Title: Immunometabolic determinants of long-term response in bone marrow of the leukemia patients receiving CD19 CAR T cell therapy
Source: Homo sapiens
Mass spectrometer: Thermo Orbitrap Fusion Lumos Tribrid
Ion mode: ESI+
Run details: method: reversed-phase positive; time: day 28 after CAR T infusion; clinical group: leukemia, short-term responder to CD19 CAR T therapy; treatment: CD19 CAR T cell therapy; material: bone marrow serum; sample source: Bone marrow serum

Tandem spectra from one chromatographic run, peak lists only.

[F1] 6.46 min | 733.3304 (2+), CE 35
Peak m/z = 120.0804,175.0710,175.1186,185.0553,187.0710,242.0768,389.1295,445.2513,574.2936,632.3016,645.3307,646.3333,708.2461,724.3256,724.8264,733.3307,758.4142,759.4168,905.4822,906.4855,1077.5305,1078.5336
Relative intensity = 0.143,0.090,0.120,0.162,0.160,0.169,0.099,0.308,0.225,0.103,0.526,0.128,0.091,0.143,0.093,1.000,0.344,0.091,0.237,0.088,0.220,0.111

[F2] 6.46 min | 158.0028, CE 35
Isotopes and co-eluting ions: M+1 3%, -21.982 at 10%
Peak m/z = 43.0177,55.9341,56.9646,57.0697,60.9862,63.0019,67.0541,70.0648,74.9374,75.9351,78.9968,80.9447,95.0852,97.0073,98.9554,102.0129,106.9916,116.9617,116.9660,125.0022
Relative intensity = 0.026,0.022,0.053,0.023,0.226,0.041,0.026,0.028,0.032,0.081,1.000,0.043,0.042,0.941,0.024,0.024,0.523,0.028,0.028,0.254

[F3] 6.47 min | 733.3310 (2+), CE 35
Peak m/z = 120.0802,175.1184,178.2900,185.0552,187.0709,242.0766,389.1293,445.2506,446.2536,574.2932,575.2965,632.8019,645.3300,646.3330,724.8267,725.3273,734.8340,758.4136,759.4168,905.4825,906.4850,1078.5331
Relative intensity = 0.363,0.379,0.296,0.444,0.445,0.444,0.213,0.764,0.321,0.534,0.287,0.316,1.000,0.785,0.428,0.218,0.582,0.487,0.573,0.231,0.516,0.475

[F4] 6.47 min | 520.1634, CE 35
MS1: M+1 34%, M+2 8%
Peak m/z = 69.0919,75.0000,79.0332,91.1124,193.1448,242.8906,284.8829,301.7179,344.1320,430.8818,499.5317
Relative intensity = 0.761,0.755,0.789,0.737,0.791,0.802,0.839,0.799,1.000,0.774,0.795

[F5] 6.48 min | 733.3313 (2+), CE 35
Peak m/z = 120.0803,175.1186,185.0552,187.0707,242.0766,445.2509,446.2531,574.2930,575.2957,645.3299,646.3333,647.3360,725.3273,734.8345,735.3360,758.4148,759.4158,760.4193,906.4847,907.4887,1078.5364,1079.5363
Relative intensity = 0.231,0.182,0.209,0.209,0.183,0.437,0.173,0.126,0.159,0.297,0.523,0.262,0.247,1.000,0.275,0.188,0.245,0.252,0.252,0.224,0.123,0.258

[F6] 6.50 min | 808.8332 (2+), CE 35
Peak m/z = 120.0806,175.1189,238.0823,242.0771,256.0927,313.1143,428.1411,442.1567,445.2516,574.2939,645.3310,758.4146,759.8439,760.3453,761.2728,799.8276,808.8321,874.3561,905.4820,1020.5091,1077.5299,1078.5327
Relative intensity = 0.040,0.055,0.031,0.029,0.075,0.038,0.035,0.032,0.144,0.095,0.203,0.119,0.165,0.051,0.030,0.039,1.000,0.027,0.117,0.037,0.141,0.028

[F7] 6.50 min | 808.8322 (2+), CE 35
Peak m/z = 120.0805,175.1188,256.0925,313.1142,428.1407,445.2513,446.2542,574.2935,575.2961,645.3305,646.3334,758.4142,759.4166,760.3447,760.8462,800.3284,810.3355,905.4818,906.4849,1077.5295,1078.5320,1079.5355
Relative intensity = 0.213,0.315,0.383,0.194,0.178,0.651,0.280,0.402,0.290,0.750,0.598,0.391,0.451,1.000,0.472,0.206,0.352,0.320,0.506,0.252,0.665,0.198

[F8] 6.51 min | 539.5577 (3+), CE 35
Peak m/z = 102.0548,120.0806,173.0919,175.1189,201.0867,323.1692,388.2299,445.2513,446.2542,486.6705,522.1890,574.2934,575.2960,614.2045,645.3302,646.3331,712.1808,761.2720,762.2748,859.2484,874.3550,972.3312
Relative intensity = 0.130,0.395,0.107,0.195,0.167,0.122,0.210,1.000,0.178,0.156,0.114,0.736,0.180,0.100,0.848,0.224,0.162,0.543,0.180,0.254,0.202,0.128

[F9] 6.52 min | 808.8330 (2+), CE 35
Peak m/z = 120.0804,175.1183,256.0918,445.2512,446.2519,574.2937,575.2950,645.3304,646.3331,647.3353,758.4147,759.4182,760.4144,760.8468,761.3475,800.8289,810.3354,810.8354,906.4843,907.4855,1078.5305,1079.5354
Relative intensity = 0.068,0.102,0.105,0.166,0.124,0.111,0.067,0.183,0.188,0.103,0.101,0.129,0.082,0.338,0.113,0.107,1.000,0.098,0.097,0.115,0.082,0.129

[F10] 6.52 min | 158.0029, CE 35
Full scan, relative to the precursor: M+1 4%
Peak m/z = 41.0385,43.0177,55.9343,56.9646,60.9862,63.0018,70.0648,75.9351,78.9967,80.9449,93.9457,95.0853,97.0072,106.9916,116.9614,116.9658,125.0021,130.0078
Relative intensity = 0.022,0.023,0.029,0.042,0.208,0.043,0.032,0.099,1.000,0.036,0.031,0.025,0.916,0.518,0.035,0.027,0.227,0.023

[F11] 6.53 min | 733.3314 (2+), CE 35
Peak m/z = 120.0803,175.0709,175.1185,185.0553,187.0708,242.0767,389.1299,445.2510,574.2932,632.3013,645.3303,646.3333,724.3254,724.8263,733.3303,758.4139,759.4164,821.3304,905.4821,906.4847,1077.5306,1078.5334
Relative intensity = 0.136,0.077,0.110,0.156,0.127,0.163,0.091,0.288,0.211,0.108,0.479,0.117,0.127,0.085,1.000,0.277,0.080,0.092,0.226,0.090,0.219,0.092

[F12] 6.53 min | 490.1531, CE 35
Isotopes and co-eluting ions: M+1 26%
Peak m/z = 86.0961,102.0545,120.0803,126.1621,175.0715
Relative intensity = 1.000,0.360,0.522,0.304,0.388

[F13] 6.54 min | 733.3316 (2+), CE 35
Peak m/z = 120.0803,175.1183,185.0553,187.0709,242.0767,389.1292,445.2508,446.2534,574.2931,575.2958,632.8024,645.3295,646.3325,647.3361,724.8267,734.8337,758.4141,759.4164,822.3321,905.4819,906.4846,1078.5321
Relative intensity = 0.443,0.423,0.567,0.436,0.475,0.279,0.683,0.383,0.544,0.405,0.377,1.000,0.973,0.231,0.487,0.616,0.584,0.563,0.283,0.278,0.533,0.571

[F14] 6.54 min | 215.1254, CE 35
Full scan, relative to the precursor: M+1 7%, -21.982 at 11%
Peak m/z = 43.0177,55.0540,57.0697,69.0697,75.0257,79.0540,81.0697,90.9469,95.0852,101.9229,109.0649,143.1856,153.8681,215.1248
Relative intensity = 0.133,0.055,0.042,0.071,0.111,0.038,0.098,0.055,0.127,0.048,0.047,0.052,0.047,1.000

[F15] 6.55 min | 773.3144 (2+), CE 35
Peak m/z = 120.0803,127.0497,175.1185,214.0816,242.0766,284.0870,343.1240,371.1188,428.1403,445.2509,525.1566,543.1671,574.2933,645.3302,690.2354,724.3249,724.8265,758.4139,773.3129,803.3193,905.4818,1077.5300
Relative intensity = 0.082,0.074,0.109,0.100,0.171,0.067,0.072,0.127,0.064,0.302,0.081,0.091,0.221,0.475,0.064,0.905,0.399,0.265,1.000,0.108,0.225,0.201

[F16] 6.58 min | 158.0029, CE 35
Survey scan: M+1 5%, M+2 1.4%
Peak m/z = 41.0385,55.0541,56.9645,60.9862,63.0019,67.0541,70.0650,74.9372,75.9351,78.9967,80.9448,93.9455,95.0852,97.0073,106.9916,116.9617,116.9659,125.0021
Relative intensity = 0.021,0.020,0.033,0.184,0.035,0.020,0.023,0.035,0.088,1.000,0.039,0.040,0.025,0.818,0.451,0.025,0.026,0.186

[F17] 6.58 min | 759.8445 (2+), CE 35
Peak m/z = 120.0806,169.0606,175.1189,187.0713,238.0823,295.1038,313.1143,424.1462,442.1568,445.2516,574.2938,596.1946,614.2049,632.3017,645.3309,646.3339,750.8389,874.3566,905.4821,945.3931,1077.5306,1078.5326
Relative intensity = 0.174,0.161,0.219,0.387,0.449,0.472,0.165,0.139,0.318,0.620,0.501,0.194,0.286,0.155,1.000,0.169,0.163,0.260,0.418,0.141,0.416,0.132

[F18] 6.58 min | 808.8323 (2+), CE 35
Peak m/z = 120.0803,175.1184,178.2912,238.0816,242.0768,256.0920,313.1132,428.1413,442.1552,445.2510,540.1349,574.2933,645.3301,758.4146,759.8434,760.3459,799.8262,808.8319,874.3571,905.4822,1020.5087,1077.5310
Relative intensity = 0.033,0.038,0.064,0.022,0.026,0.060,0.027,0.021,0.023,0.133,0.020,0.071,0.153,0.113,0.142,0.049,0.029,1.000,0.025,0.103,0.035,0.123

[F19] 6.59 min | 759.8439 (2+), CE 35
Peak m/z = 120.0803,169.0603,175.1185,187.0708,227.0659,238.0818,295.1033,442.1557,445.2508,446.2527,574.2929,575.2957,596.1937,614.2039,645.3298,646.3326,762.2739,875.3561,905.4808,906.4841,1077.5321,1078.5304
Relative intensity = 0.267,0.210,0.334,0.498,0.245,0.591,0.496,0.311,0.709,0.281,0.427,0.304,0.195,0.252,1.000,0.706,0.241,0.218,0.248,0.359,0.187,0.437

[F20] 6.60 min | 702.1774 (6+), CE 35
Peak m/z = 120.0805,129.1019,178.2879,221.1284,222.1319,232.1404,249.1232,347.1670,702.1766,792.7866,792.9885,793.1885,793.3879,793.5893,793.7881,890.9446,908.4531,908.7023,908.9531,909.2045,955.2192,955.4713
Relative intensity = 0.293,0.203,0.337,1.000,0.166,0.489,0.267,0.148,0.665,0.197,0.601,0.720,0.594,0.534,0.239,0.156,0.238,0.182,0.167,0.166,0.154,0.166

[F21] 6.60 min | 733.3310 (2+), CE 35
Peak m/z = 120.0799,175.0703,175.1181,185.0549,187.0704,242.0762,389.1291,445.2503,574.2927,632.3002,645.3298,646.3324,724.3260,724.8256,733.3299,758.4138,759.4171,821.3300,905.4825,906.4847,1077.5312,1078.5314
Relative intensity = 0.163,0.085,0.133,0.152,0.146,0.133,0.093,0.313,0.224,0.105,0.519,0.102,0.114,0.101,1.000,0.302,0.081,0.120,0.198,0.086,0.190,0.096

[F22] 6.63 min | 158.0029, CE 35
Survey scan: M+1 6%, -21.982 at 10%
Peak m/z = 41.0385,43.0177,46.0286,55.0541,56.9646,57.0697,60.9862,63.0018,67.0540,70.0650,74.9372,75.9351,78.9967,80.9448,93.9458,95.0854,97.0073,102.0126,106.9916,116.9616,116.9660,125.0022
Relative intensity = 0.021,0.034,0.020,0.025,0.027,0.022,0.220,0.047,0.025,0.025,0.048,0.110,1.000,0.032,0.031,0.033,0.905,0.023,0.475,0.031,0.036,0.210

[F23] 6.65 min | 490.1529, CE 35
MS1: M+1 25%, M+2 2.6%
Peak m/z = 68.9181,89.0594,103.0387,154.0678,235.1170,235.8806,243.2158,315.1234,346.7103
Relative intensity = 0.318,1.000,0.500,0.383,0.300,0.339,0.291,0.881,0.357

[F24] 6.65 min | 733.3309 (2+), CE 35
Peak m/z = 120.0804,149.6087,149.6191,175.1185,185.0552,187.0707,242.0768,445.2506,574.2931,632.2997,645.3301,646.3321,724.3248,724.8265,733.3298,758.4135,759.4174,821.3282,905.4812,906.4851,1077.5300,1078.5314
Relative intensity = 0.185,0.128,0.120,0.111,0.153,0.163,0.168,0.302,0.242,0.097,0.580,0.103,0.139,0.093,1.000,0.351,0.087,0.113,0.243,0.093,0.236,0.102

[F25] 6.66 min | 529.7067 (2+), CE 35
Peak m/z = 87.0550,88.0389,106.0495,120.0804,121.0837,178.2908,230.0767,235.1077,253.1177,520.7001,789.2690,806.2926
Relative intensity = 0.026,0.036,0.171,1.000,0.062,0.038,0.046,0.028,0.120,0.025,0.041,0.040

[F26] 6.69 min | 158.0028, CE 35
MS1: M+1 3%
Peak m/z = 43.0176,55.0539,56.9646,57.0697,58.0648,60.9862,63.0019,67.0538,70.0648,72.9368,74.9373,75.9351,78.9967,80.9448,93.9456,95.0852,97.0072,106.9915,116.9614,116.9659,120.0233,125.0021
Relative intensity = 0.043,0.026,0.041,0.022,0.021,0.205,0.058,0.027,0.032,0.021,0.030,0.094,1.000,0.059,0.056,0.026,0.958,0.566,0.031,0.035,0.022,0.189

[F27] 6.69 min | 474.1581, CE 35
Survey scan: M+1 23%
Peak m/z = 88.0354,208.9790,298.1270,346.8068,474.1575
Relative intensity = 0.208,0.265,0.497,0.198,1.000

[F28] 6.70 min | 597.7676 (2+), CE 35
Peak m/z = 102.0545,118.0858,120.0802,129.1017,172.0716,175.1072,178.2891,187.0707,232.1288,271.1389,274.1021,289.1499,400.1810,418.1919,428.1396,446.1503,489.2290,490.2314,593.2199,602.3132,706.3029,777.3351
Relative intensity = 0.180,0.571,0.364,0.375,0.158,0.829,1.000,0.186,0.209,0.156,0.177,0.418,0.156,0.475,0.192,0.234,0.765,0.168,0.185,0.200,0.345,0.157

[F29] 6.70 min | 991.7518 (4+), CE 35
Peak m/z = 110.2214,110.2491,272.1709,541.3442,669.4028,751.3773,751.8792,782.4859,843.3986,843.7323,844.0670,881.7405,882.0750,882.4091,882.7435,911.5282,919.4347,919.7695,920.1035,991.7521,1208.6951,1209.6976
Relative intensity = 0.065,0.072,0.085,0.062,0.063,0.079,0.061,0.072,0.070,0.102,0.076,0.284,0.446,0.389,0.175,0.098,0.067,0.123,0.089,1.000,0.245,0.163

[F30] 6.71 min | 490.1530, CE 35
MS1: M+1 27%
Peak m/z = 90.0748,103.0385,127.8273,133.0853,154.0680,172.9577,173.8611,233.0757,235.2141,290.7925,309.1731,340.8593,355.3094,406.7749,407.3660,432.3562
Relative intensity = 0.638,1.000,0.620,0.771,0.719,0.693,0.815,0.588,0.761,0.755,0.717,0.687,0.732,0.709,0.652,0.661

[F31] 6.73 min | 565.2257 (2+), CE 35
Peak m/z = 87.0551,88.0391,90.0547,120.0805,121.0838,159.0762,177.0869,202.0821,207.1126,230.0773,235.1079,244.0928,306.1451,324.1557,473.1634,477.1861,520.7023,556.2209,602.2075,789.2714,806.2968,936.3396
Relative intensity = 0.058,0.058,0.064,1.000,0.052,0.060,0.584,0.029,0.060,0.090,0.081,0.032,0.033,0.078,0.042,0.033,0.060,0.041,0.029,0.048,0.058,0.030

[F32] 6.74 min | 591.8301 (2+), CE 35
Peak m/z = 120.0803,155.0810,166.0857,177.0866,178.2859,213.0863,269.1240,270.1076,280.1288,307.2123,325.2225,326.1703,389.1818,417.1761,434.2024,435.2058,583.3174,583.8171,591.8288,650.3875,749.4532,750.4559
Relative intensity = 1.000,0.154,0.192,0.137,0.096,0.264,0.184,0.252,0.091,0.226,0.228,0.135,0.107,0.090,0.961,0.141,0.099,0.097,0.462,0.115,0.915,0.370

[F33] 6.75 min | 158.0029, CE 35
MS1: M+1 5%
Peak m/z = 43.0177,46.0286,56.9646,57.0696,60.9862,63.0019,70.0649,75.9351,78.9967,80.9448,88.0392,93.9458,97.0072,106.9915,116.9616,116.9660,125.0021
Relative intensity = 0.035,0.021,0.043,0.026,0.225,0.032,0.025,0.096,1.000,0.036,0.024,0.033,0.857,0.450,0.033,0.030,0.208

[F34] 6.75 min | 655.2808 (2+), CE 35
Peak m/z = 102.0548,118.0861,120.0806,129.1021,175.0713,175.1076,178.2891,185.0556,187.0712,232.1290,242.0771,244.0927,271.1399,289.1505,389.1297,418.1929,489.2297,602.3133,708.2456,803.3184,821.3290,892.3646
Relative intensity = 0.226,0.733,0.510,0.591,0.186,1.000,0.201,0.257,0.316,0.219,0.244,0.185,0.218,0.671,0.187,0.470,0.861,0.281,0.237,0.184,0.406,0.225

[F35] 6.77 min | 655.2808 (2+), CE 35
Peak m/z = 102.0545,115.0497,118.0858,120.0802,129.1017,172.0711,175.0709,175.1072,178.2880,185.0550,187.0706,242.0768,271.1391,289.1501,418.1922,489.2289,490.2320,561.1775,603.3176,709.2483,822.3325,893.3694
Relative intensity = 0.196,0.182,0.745,0.406,0.537,0.215,0.188,1.000,0.410,0.221,0.195,0.251,0.194,0.508,0.393,0.525,0.348,0.227,0.223,0.194,0.274,0.221

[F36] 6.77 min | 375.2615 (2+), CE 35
Peak m/z = 72.0805,81.0696,83.0489,84.0522,98.0961,113.0594,115.0752,116.0702,116.1066,127.0751,158.1171,178.2876,296.2151,375.2603,434.3102,591.4205,592.4240
Relative intensity = 0.076,0.024,1.000,0.040,0.067,0.026,0.021,0.086,0.191,0.022,0.224,0.047,0.024,0.154,0.022,0.165,0.068

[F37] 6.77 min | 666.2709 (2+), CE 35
Peak m/z = 149.5960,149.6053,149.6157,149.6257,149.6347,175.0711,175.1073,185.0554,187.0711,242.0769,311.1322,389.1281,440.1752,565.2402,565.7427,657.2646,657.7684,666.2683,672.2963,771.3626,943.4097,944.4175
Relative intensity = 0.158,0.316,0.364,0.247,0.118,0.221,0.139,0.138,0.106,0.117,0.172,0.106,0.127,0.148,0.126,0.154,0.124,1.000,0.180,0.189,0.204,0.112

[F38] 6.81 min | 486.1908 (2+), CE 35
Peak m/z = 87.0551,88.0391,102.0547,120.0805,121.0839,166.0861,167.0894,177.1022,230.0776,313.1551,473.1637,659.2297,789.2731
Relative intensity = 0.036,0.023,0.026,1.000,0.072,0.544,0.050,0.033,0.039,0.030,0.023,0.034,0.025

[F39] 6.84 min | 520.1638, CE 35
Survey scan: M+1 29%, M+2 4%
Peak m/z = 68.9710,89.0594,112.1039,133.0855,154.0677,155.9817,162.0589,191.0699,213.1109,257.7221,314.2455
Relative intensity = 0.354,1.000,0.427,0.724,0.440,0.309,0.311,0.671,0.325,0.324,0.349

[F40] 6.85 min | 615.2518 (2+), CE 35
Peak m/z = 120.0803,149.4595,149.5735,149.5825,149.5923,149.6007,149.6105,149.6207,149.6303,149.6390,149.6479,149.6571,149.8587,177.0866,178.2919,196.4549,233.8389,235.0738,238.0803,277.2371,394.1131,474.4846
Relative intensity = 0.659,0.147,0.176,0.189,0.262,0.658,1.000,0.807,0.503,0.243,0.202,0.175,0.125,0.518,0.239,0.129,0.130,0.134,0.158,0.135,0.137,0.131

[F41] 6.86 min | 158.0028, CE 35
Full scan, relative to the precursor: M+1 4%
Peak m/z = 42.0337,43.0177,55.0539,56.9646,57.0697,60.9862,63.0019,67.0541,69.0698,70.0649,74.9373,75.9351,78.9967,93.9457,95.0852,97.0073,106.9916,116.9617,120.0234,125.0021,130.0077
Relative intensity = 0.027,0.030,0.020,0.031,0.028,0.196,0.038,0.024,0.021,0.026,0.041,0.075,1.000,0.036,0.033,0.878,0.502,0.022,0.026,0.200,0.025

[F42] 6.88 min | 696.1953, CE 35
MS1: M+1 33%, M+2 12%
Peak m/z = 84.9120,138.9277,141.0179,149.1848,165.9513,191.0698,221.1981,251.0090,389.7195,476.5570
Relative intensity = 0.236,0.234,0.323,0.206,0.233,1.000,0.222,0.246,0.264,0.333

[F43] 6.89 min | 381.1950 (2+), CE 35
Peak m/z = 70.0648,72.0805,86.0962,87.0549,120.0804,121.0839,127.0864,141.1024,155.0812,166.0859,178.2907,189.1019,201.1230,217.0969,229.1181,241.1294,269.1242,270.1078,328.1865,371.1707,417.1770,434.2040
Relative intensity = 0.804,0.329,0.239,0.114,0.931,0.077,0.081,0.071,0.224,0.381,0.207,0.069,1.000,0.083,0.582,0.086,0.332,0.144,0.150,0.135,0.074,0.120

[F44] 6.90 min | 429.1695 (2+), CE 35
Peak m/z = 84.0441,88.0391,102.0547,120.0805,121.0839,131.0488,149.6008,149.6104,149.6208,166.0861,167.0894,177.1024,185.0556,213.0505,230.0772,241.0820,545.1859
Relative intensity = 0.030,0.040,0.036,1.000,0.073,0.020,0.028,0.043,0.034,0.393,0.031,0.022,0.036,0.021,0.048,0.022,0.023

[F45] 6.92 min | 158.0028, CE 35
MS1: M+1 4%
Peak m/z = 41.0385,43.0177,56.9646,58.0649,60.9862,63.0020,67.0539,70.0649,71.9290,74.9372,75.9351,78.9967,80.9447,93.9456,95.0853,97.0072,98.9553,102.0126,106.9916,116.9659,120.0233,125.0021
Relative intensity = 0.023,0.020,0.034,0.027,0.229,0.035,0.021,0.026,0.022,0.033,0.104,1.000,0.045,0.035,0.047,0.822,0.025,0.026,0.470,0.028,0.023,0.191

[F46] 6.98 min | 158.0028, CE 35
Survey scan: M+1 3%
Peak m/z = 41.0384,43.0177,45.0334,46.0286,55.9342,56.9645,58.0650,60.9862,63.0019,69.0695,70.0649,75.9351,78.9967,80.9449,93.9456,97.0073,102.0128,106.9916,116.9615,116.9659,120.0234,125.0021
Relative intensity = 0.029,0.028,0.023,0.020,0.021,0.050,0.033,0.181,0.032,0.020,0.035,0.121,1.000,0.028,0.047,0.792,0.023,0.475,0.030,0.020,0.025,0.211

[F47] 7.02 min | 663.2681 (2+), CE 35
Peak m/z = 106.0495,120.0804,121.0837,149.6050,149.6151,149.6249,235.1076,240.1341,253.1180,337.1504,382.1728,497.1989,594.2176,611.2431,723.2585,740.2855,741.2860,869.3284,909.3261,926.3491,927.3481,1073.4214
Relative intensity = 0.064,1.000,0.059,0.039,0.054,0.035,0.025,0.049,0.226,0.026,0.052,0.066,0.024,0.031,0.028,0.122,0.027,0.031,0.037,0.077,0.027,0.041

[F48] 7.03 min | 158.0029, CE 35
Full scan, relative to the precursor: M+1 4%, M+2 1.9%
Peak m/z = 43.0178,55.9343,56.9646,57.0697,58.0649,60.9862,70.0649,74.9372,75.9350,78.9967,93.9455,95.0853,97.0072,102.0128,106.9916,116.9616,116.9662,120.0233,125.0021,134.9723
Relative intensity = 0.025,0.021,0.026,0.024,0.021,0.083,0.036,0.028,0.080,0.465,0.038,0.044,1.000,0.023,0.252,0.024,0.026,0.081,0.269,0.028

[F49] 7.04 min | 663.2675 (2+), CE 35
Peak m/z = 103.0539,106.0495,120.0804,121.0837,230.0772,235.1077,240.1341,253.1181,254.1215,337.1508,382.1729,497.1992,498.2020,611.2448,740.2852,741.2882,742.2894,870.3314,910.3287,926.3513,927.3524,1074.4204
Relative intensity = 0.023,0.073,1.000,0.180,0.024,0.026,0.045,0.210,0.065,0.025,0.044,0.046,0.029,0.029,0.067,0.069,0.022,0.031,0.029,0.035,0.063,0.040

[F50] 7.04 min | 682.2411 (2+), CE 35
Peak m/z = 120.0803,178.2873,325.0975,375.6205,434.1450,437.1450,440.1425,454.1406,482.6514,483.1507,542.1874,556.1851,556.6830,615.7218,616.2220,629.7183,630.2181,638.7238,649.1880,673.2359,673.7322,682.2399
Relative intensity = 0.232,0.068,0.024,0.025,0.024,0.017,0.018,0.018,0.048,0.021,0.045,0.018,0.018,0.035,0.023,0.034,0.018,0.034,0.022,0.035,0.038,1.000

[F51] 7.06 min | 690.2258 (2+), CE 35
Peak m/z = 103.0541,119.0727,120.0803,121.0837,178.2859,240.1338,253.1180,339.0745,381.0125,453.1167,541.1685,549.6713,550.1714,623.7073,637.7022,665.1568,681.7177,690.2261,979.2558,980.2603,1126.3268,1127.3302
Relative intensity = 0.032,0.029,1.000,0.076,0.026,0.037,0.093,0.030,0.034,0.040,0.027,0.030,0.036,0.051,0.042,0.065,0.038,0.259,0.037,0.033,0.065,0.058

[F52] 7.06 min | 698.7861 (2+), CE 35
Peak m/z = 120.0805,121.0838,159.0763,177.0869,207.1127,235.1077,240.1344,324.1558,337.1511,382.1733,497.2001,611.2461,654.2654,723.2624,740.2864,741.2892,852.3055,869.3297,909.3268,926.3523,1073.4211,1074.4241
Relative intensity = 1.000,0.067,0.064,0.695,0.076,0.121,0.109,0.137,0.054,0.094,0.140,0.100,0.045,0.045,0.198,0.067,0.050,0.066,0.061,0.091,0.105,0.050

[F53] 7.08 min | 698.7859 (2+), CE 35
Peak m/z = 120.0806,121.0839,159.0764,177.0870,178.0903,207.1126,235.1077,240.1344,268.1290,324.1555,325.1587,337.1503,382.1723,497.1988,498.2014,611.2449,740.2838,741.2866,742.2886,870.3286,927.3502,1074.4166
Relative intensity = 1.000,0.172,0.065,0.707,0.089,0.073,0.116,0.099,0.048,0.121,0.049,0.050,0.082,0.105,0.062,0.105,0.129,0.161,0.051,0.048,0.075,0.099

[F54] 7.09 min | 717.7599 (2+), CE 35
Peak m/z = 120.0803,177.0864,178.2905,375.6211,434.1445,437.1447,469.6628,470.1646,482.6511,542.1868,556.1854,615.7215,616.2222,649.1885,673.2354,673.7324,682.2400,682.7414,708.7543,709.2494,709.7479,717.7589
Relative intensity = 0.148,0.018,0.033,0.020,0.020,0.019,0.032,0.015,0.034,0.025,0.014,0.026,0.018,0.018,0.020,0.017,0.052,0.042,0.016,0.036,0.015,1.000

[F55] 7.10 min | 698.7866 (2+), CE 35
Peak m/z = 120.0805,121.0838,159.0762,177.0870,178.0903,207.1128,235.1079,240.1345,324.1559,325.1588,382.1727,497.2000,498.2029,611.2468,611.7511,612.2488,740.2875,741.2897,742.2921,927.3555,928.3578,1075.4269
Relative intensity = 1.000,0.238,0.056,0.680,0.125,0.066,0.093,0.099,0.109,0.063,0.061,0.081,0.074,0.054,0.068,0.060,0.080,0.125,0.094,0.060,0.067,0.082

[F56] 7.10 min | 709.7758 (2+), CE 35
Peak m/z = 120.0806,177.0869,235.1077,324.1553,550.2268,571.2120,621.7361,665.2523,665.7534,700.7708,701.2672,709.7709,734.2705,891.3070,948.3281,1067.4017,1068.4038,1095.3962,1096.3990,1214.4696,1242.4651,1243.4677
Relative intensity = 1.000,0.501,0.084,0.105,0.078,0.070,0.079,0.113,0.081,0.120,0.111,0.622,0.078,0.086,0.156,0.146,0.072,0.214,0.097,0.067,0.100,0.066

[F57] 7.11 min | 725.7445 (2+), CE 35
Peak m/z = 120.0806,121.0839,177.0869,240.1342,453.1180,550.1738,623.7082,624.2097,637.7058,646.2184,665.1601,681.2261,681.7269,688.2404,703.2457,703.7471,716.7391,717.2384,725.7448,980.2640,1126.3245,1127.3292
Relative intensity = 1.000,0.074,0.151,0.046,0.054,0.065,0.064,0.052,0.064,0.058,0.092,0.065,0.046,0.058,0.116,0.082,0.092,0.093,0.622,0.060,0.049,0.053

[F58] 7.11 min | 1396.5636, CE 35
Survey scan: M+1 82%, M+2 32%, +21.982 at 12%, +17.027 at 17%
Peak m/z = 120.0803,230.0767,240.1339,382.1715,497.1981,498.2018,612.2433,658.2889,740.2832,741.2856,742.2881,853.3063,869.3246,870.3268,871.3295,910.3272,911.3250,926.3477,927.3489,928.3504,1074.4153,1075.4182
Relative intensity = 0.889,0.277,0.379,0.258,0.412,0.248,0.244,0.251,0.652,1.000,0.579,0.267,0.233,0.550,0.474,0.256,0.246,0.261,0.484,0.471,0.430,0.882

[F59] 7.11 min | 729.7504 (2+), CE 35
Peak m/z = 120.0803,177.0865,178.2925,217.0969,240.1339,637.1459,658.2095,667.2151,667.7146,676.2196,676.7206,679.7302,688.7355,693.7275,694.2267,702.2358,702.7335,703.2335,711.7388,712.2390,720.7403,729.7451
Relative intensity = 1.000,0.075,0.095,0.095,0.082,0.088,0.083,0.267,0.194,0.304,0.208,0.078,0.096,0.227,0.169,0.085,0.476,0.364,0.328,0.216,0.131,0.243

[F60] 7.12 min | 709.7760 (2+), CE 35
Peak m/z = 120.0806,121.0840,177.0870,178.2884,207.1127,235.1078,240.1342,324.1555,656.7490,665.7535,701.2713,701.7647,702.2626,948.3270,949.3273,950.3143,1068.4033,1069.3960,1096.3975,1097.3881,1215.4709,1243.4647
Relative intensity = 1.000,0.136,0.439,0.097,0.054,0.081,0.052,0.090,0.047,0.089,0.092,0.076,0.047,0.047,0.088,0.060,0.088,0.043,0.121,0.071,0.046,0.067

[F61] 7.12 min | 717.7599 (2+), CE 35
Peak m/z = 120.0803,121.0835,177.0866,178.2912,325.0973,375.6216,469.6629,470.1648,482.6521,483.1518,542.6885,616.2223,630.2208,639.2264,659.7386,673.7365,674.2361,682.7419,683.2436,709.2556,709.7495,719.2623
Relative intensity = 0.828,0.155,0.081,0.073,0.070,0.073,0.108,0.148,0.092,0.102,0.103,0.155,0.081,0.089,0.077,0.131,0.131,0.266,0.154,0.103,0.093,1.000

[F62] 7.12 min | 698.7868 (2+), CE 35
Peak m/z = 98.3576,102.6966,112.1535,115.8635,120.0803,121.0837,135.6307,161.4970,162.9879,177.0866,178.0900,178.2892,183.1021,214.8956,276.2692,428.9961,531.9323,712.2661,719.1439,813.2684,819.2564,1260.4429
Relative intensity = 0.022,0.024,0.029,0.028,0.207,0.057,0.028,0.039,0.041,0.141,0.041,1.000,0.036,0.038,0.050,0.045,0.045,0.048,0.060,0.048,0.051,0.053

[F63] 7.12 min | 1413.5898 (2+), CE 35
Peak m/z = 120.0803,240.1338,337.1504,382.1712,497.1980,594.2141,611.2404,657.2875,723.2575,740.2837,852.3001,869.3253,909.3207,926.3478,1045.4203,1073.4152,1220.4840,1289.5059,1307.5156,1378.5529,1379.5394,1396.5620
Relative intensity = 0.148,0.116,0.074,0.116,0.220,0.081,0.124,0.105,0.073,0.566,0.132,0.280,0.125,0.250,0.126,1.000,0.880,0.073,0.282,0.151,0.093,0.356
